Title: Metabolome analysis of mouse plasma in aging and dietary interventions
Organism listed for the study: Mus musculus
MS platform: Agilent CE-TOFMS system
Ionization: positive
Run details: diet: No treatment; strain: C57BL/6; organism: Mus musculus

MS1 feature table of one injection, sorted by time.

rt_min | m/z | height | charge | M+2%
4.22 | 66.983 | 3.2e3 | - | -
4.23 | 66.832 | 3.6e3 | - | -
4.24 | 385.290 | 2.4e3 | - | -
4.25 | 66.168 | 1.3e4 | - | -
4.25 | 65.935 | 9.6e3 | - | -
4.27 | 66.005 | 8.4e3 | - | -
4.28 | 66.455 | 5.5e3 | - | -
4.28 | 67.200 | 3.0e3 | - | -
4.29 | 66.582 | 4.6e3 | - | -
4.29 | 67.025 | 3.0e3 | - | -
4.29 | 183.211 | 2.6e3 | - | -
4.30 | 107.072 | 3.6e3 | - | -
4.30 | 173.062 | 2.3e3 | - | -
4.31 | 116.996 | 4.6e3 | - | -
4.33 | 251.080 | 2.4e3 | - | -
4.34 | 68.019 | 4.3e3 | - | -
4.34 | 64.019 | 2.4e3 | - | -
4.35 | 66.230 | 7.7e3 | - | -
4.37 | 66.029 | 8.4e3 | - | -
4.37 | 66.390 | 5.9e3 | - | -
4.39 | 65.939 | 9.3e3 | - | -
4.39 | 162.991 | 3.3e3 | - | -
4.40 | 425.219 | 6.8e3 | - | -
4.41 | 66.319 | 6.6e3 | - | -
4.41 | 107.069 | 3.8e3 | - | -
4.41 | 68.076 | 2.8e3 | - | -
4.41 | 164.992 | 2.7e3 | - | -
4.41 | 165.021 | 2.5e3 | - | -
4.41 | 183.215 | 2.3e3 | - | -
4.42 | 93.053 | 5.3e3 | - | -
4.43 | 413.330 | 3.1e3 | - | -
4.44 | 116.986 | 4.3e3 | - | -
4.44 | 64.019 | 2.4e3 | - | -
4.44 | 83.149 | 2.3e3 | - | -
4.45 | 65.949 | 9.0e3 | - | -
4.45 | 487.358 | 2.9e3 | - | -
4.45 | 429.319 | 2.3e3 | - | -
4.47 | 297.238 | 2.8e3 | - | -
4.48 | 66.160 | 1.3e4 | - | -
4.49 | 68.063 | 2.4e3 | - | -
4.52 | 66.983 | 3.1e3 | - | -
4.52 | 83.149 | 2.5e3 | - | -
4.53 | 101.009 | 2.6e3 | - | -
4.54 | 135.024 | 3.5e3 | - | -
4.55 | 251.079 | 2.4e3 | - | -
4.60 | 162.995 | 3.6e3 | - | -
4.61 | 66.898 | 3.2e3 | - | -
4.61 | 101.013 | 2.9e3 | - | -
4.61 | 67.275 | 2.8e3 | - | -
4.61 | 84.962 | 2.6e3 | - | -
4.62 | 66.181 | 1.2e4 | - | -
4.63 | 165.014 | 3.0e3 | - | -
4.64 | 55.037 | 9.2e3 | - | -
4.64 | 162.990 | 3.5e3 | - | -
4.65 | 83.149 | 2.4e3 | - | -
4.65 | 421.353 | 2.3e3 | - | -
4.67 | 66.964 | 3.1e3 | - | -
4.68 | 66.230 | 8.3e3 | - | -
4.69 | 66.160 | 1.3e4 | - | -
4.69 | 66.766 | 3.9e3 | - | -
4.70 | 385.290 | 2.4e3 | - | -
4.71 | 93.050 | 4.8e3 | - | -
4.71 | 66.625 | 4.6e3 | - | -
4.71 | 64.984 | 2.7e3 | - | -
4.73 | 182.032 | 3.0e3 | - | -
4.74 | 66.446 | 5.4e3 | - | -
4.74 | 66.596 | 4.6e3 | - | -
4.75 | 67.205 | 2.9e3 | - | -
4.77 | 66.719 | 3.9e3 | - | -
4.77 | 487.366 | 2.9e3 | - | -
4.79 | 65.944 | 9.4e3 | - | -
4.79 | 116.996 | 4.4e3 | - | -
4.80 | 93.090 | 5.5e3 | - | -
4.83 | 66.160 | 1.3e4 | - | -
4.83 | 129.033 | 1.2e4 | - | -
4.83 | 66.024 | 8.4e3 | - | -
4.83 | 311.254 | 4.4e3 | - | -
4.84 | 107.072 | 3.8e3 | - | -
4.85 | 355.281 | 5.9e3 | - | -
4.85 | 164.991 | 2.5e3 | - | -
4.85 | 223.108 | 2.2e3 | - | -
4.88 | 162.990 | 3.5e3 | - | -
4.89 | 93.088 | 4.4e3 | - | -
4.89 | 223.103 | 2.2e3 | - | -
4.91 | 162.995 | 3.2e3 | - | -
4.93 | 64.924 | 2.3e3 | - | -
4.94 | 68.019 | 3.8e3 | - | -
4.94 | 251.073 | 2.7e3 | - | -
4.94 | 429.319 | 2.2e3 | - | -
4.98 | 66.479 | 5.4e3 | - | -
4.98 | 267.228 | 2.4e3 | - | -
4.98 | 183.211 | 2.2e3 | - | -
5.01 | 129.029 | 1.3e4 | - | -
5.03 | 162.990 | 3.9e3 | - | -
5.03 | 64.019 | 2.4e3 | - | -
5.04 | 116.996 | 4.7e3 | - | -
5.05 | 93.050 | 4.6e3 | - | -
5.05 | 201.111 | 2.4e3 | - | -
5.07 | 297.238 | 2.5e3 | - | -
5.08 | 66.785 | 3.6e3 | - | -
5.09 | 68.072 | 2.5e3 | - | -
5.10 | 66.615 | 4.5e3 | - | -
5.13 | 97.171 | 5.6e3 | - | -
5.13 | 66.709 | 4.1e3 | - | -
5.13 | 68.023 | 3.6e3 | - | -
5.13 | 83.149 | 2.7e3 | - | -
5.13 | 51.106 | 2.2e3 | - | -
5.14 | 66.644 | 4.2e3 | - | -
5.14 | 64.016 | 2.6e3 | - | -
5.15 | 66.024 | 8.5e3 | - | -
5.15 | 66.926 | 3.2e3 | - | -
5.17 | 87.080 | 2.3e3 | - | -
5.18 | 66.399 | 6.0e3 | - | -
5.18 | 67.276 | 2.7e3 | - | -
5.19 | 66.686 | 4.2e3 | - | -
5.22 | 457.352 | 3.0e3 | - | -
5.23 | 66.028 | 8.5e3 | - | -
5.23 | 311.254 | 4.5e3 | - | -
5.25 | 487.366 | 2.8e3 | - | -
5.27 | 87.084 | 2.4e3 | - | -
5.29 | 67.209 | 3.0e3 | - | -
5.30 | 116.996 | 4.3e3 | - | -
5.31 | 413.330 | 3.0e3 | - | -
5.31 | 297.245 | 2.9e3 | - | -
5.32 | 66.024 | 8.8e3 | - | -
5.32 | 66.370 | 6.2e3 | - | -
5.33 | 55.037 | 1.0e4 | - | -
5.33 | 65.944 | 9.2e3 | - | -
5.33 | 107.069 | 3.5e3 | - | -
5.34 | 67.361 | 2.6e3 | - | -
5.35 | 65.916 | 9.8e3 | - | -
5.35 | 51.106 | 2.3e3 | - | -
5.37 | 93.092 | 5.2e3 | - | -
5.37 | 93.050 | 4.1e3 | - | -
5.37 | 66.662 | 4.1e3 | - | -
5.37 | 101.013 | 2.4e3 | - | -
5.38 | 219.060 | 3.1e3 | - | -
5.39 | 64.980 | 2.6e3 | - | -
5.42 | 68.019 | 3.7e3 | - | -
5.42 | 251.073 | 2.8e3 | - | -
5.43 | 67.026 | 3.3e3 | - | -
5.45 | 129.033 | 1.2e4 | - | -
5.45 | 65.808 | 1.2e4 | - | -
5.47 | 66.230 | 8.3e3 | - | -
5.48 | 66.563 | 4.7e3 | - | -
5.48 | 162.990 | 3.8e3 | - | -
5.50 | 66.681 | 4.4e3 | - | -
5.50 | 219.054 | 4.1e3 | - | -
5.50 | 162.995 | 3.5e3 | - | -
5.50 | 182.032 | 3.0e3 | - | -
5.50 | 201.117 | 2.2e3 | - | -
5.51 | 355.281 | 5.7e3 | - | -
5.51 | 93.053 | 5.1e3 | - | -
5.52 | 55.037 | 9.7e3 | - | -
5.52 | 203.078 | 3.2e3 | - | -
5.52 | 101.009 | 2.8e3 | - | -
5.53 | 66.249 | 7.7e3 | - | -
5.53 | 164.992 | 2.8e3 | - | -
5.53 | 83.149 | 2.3e3 | - | -
5.54 | 165.021 | 2.8e3 | - | -
5.55 | 66.028 | 8.8e3 | - | -
5.57 | 107.073 | 3.6e3 | - | -
5.58 | 66.300 | 7.0e3 | - | -
5.58 | 413.323 | 3.4e3 | - | -
5.58 | 68.076 | 2.7e3 | - | -
5.60 | 66.691 | 4.1e3 | - | -
5.60 | 64.998 | 2.6e3 | - | -
5.63 | 182.038 | 2.5e3 | - | -
5.63 | 67.493 | 2.3e3 | - | -
5.67 | 311.254 | 4.6e3 | - | -
5.67 | 66.870 | 3.6e3 | - | -
5.67 | 125.043 | 2.4e3 | - | -
5.68 | 66.427 | 5.8e3 | - | -
5.68 | 162.990 | 3.8e3 | - | -
5.69 | 197.229 | 2.4e3 | - | -
5.70 | 66.160 | 1.2e4 | - | -
5.71 | 66.390 | 5.9e3 | - | -
5.71 | 83.149 | 2.4e3 | - | -
5.71 | 183.215 | 2.4e3 | - | -
5.71 | 87.084 | 2.3e3 | - | -
5.74 | 67.166 | 3.3e3 | - | -
5.75 | 164.991 | 2.5e3 | - | -
5.78 | 55.037 | 9.3e3 | - | -
5.79 | 68.019 | 3.9e3 | - | -
5.80 | 68.071 | 2.5e3 | - | -
5.81 | 67.025 | 3.2e3 | - | -
5.81 | 297.238 | 2.6e3 | - | -
5.82 | 66.380 | 6.3e3 | - | -
5.82 | 66.418 | 5.8e3 | - | -
5.83 | 68.998 | 5.3e3 | - | -
5.83 | 67.190 | 3.4e3 | - | -
5.83 | 84.962 | 2.5e3 | - | -
5.87 | 65.921 | 9.8e3 | - | -
5.87 | 93.054 | 4.7e3 | - | -
5.87 | 97.202 | 2.4e3 | - | -
5.88 | 162.990 | 3.7e3 | - | -
5.89 | 65.902 | 1.0e4 | - | -
5.89 | 66.033 | 8.3e3 | - | -
5.90 | 413.323 | 3.6e3 | - | -
5.90 | 251.073 | 2.9e3 | - | -
